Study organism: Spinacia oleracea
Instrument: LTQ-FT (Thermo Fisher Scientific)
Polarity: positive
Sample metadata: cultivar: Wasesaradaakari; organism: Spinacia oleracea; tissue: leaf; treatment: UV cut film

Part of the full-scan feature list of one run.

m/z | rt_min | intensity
921.430 | 49.60 | 9.7e3
599.411 | 49.63 | 1.3e4
617.422 | 49.63 | 8.7e3
615.406 | 49.66 | 1.5e4
394.903 | 49.66 | 1.2e4
368.579 | 49.66 | 8.5e3
552.860 | 49.69 | 1.6e4
502.602 | 49.69 | 1.2e4
463.131 | 49.76 | 1.4e4
552.872 | 49.76 | 1.1e4
425.281 | 49.79 | 1.1e4
1105.693 | 49.82 | 1.1e4
691.055 | 49.82 | 1.0e4
552.849 | 49.82 | 1.0e4
309.998 | 49.91 | 2.6e4
691.090 | 49.94 | 1.7e4
614.303 | 49.94 | 1.5e4
552.876 | 49.94 | 1.2e4
921.443 | 49.94 | 9.7e3
394.916 | 49.94 | 9.4e3
460.732 | 49.94 | 8.9e3
502.617 | 49.94 | 8.8e3
1134.750 | 49.97 | 9.4e3
541.282 | 50.00 | 1.2e4
368.580 | 50.00 | 8.4e3
789.796 | 50.04 | 1.4e4
614.279 | 50.13 | 1.3e4
394.898 | 50.13 | 9.1e3
502.595 | 50.13 | 8.6e3
425.275 | 50.13 | 8.1e3
583.416 | 50.25 | 9.0e3
541.282 | 50.28 | 1.2e4
789.818 | 50.34 | 1.2e4
614.310 | 50.34 | 1.2e4
921.450 | 50.34 | 9.5e3
1105.731 | 50.34 | 8.7e3
691.094 | 50.37 | 1.7e4
552.878 | 50.37 | 1.4e4
460.732 | 50.37 | 9.3e3
236.184 | 50.46 | 2.5e4
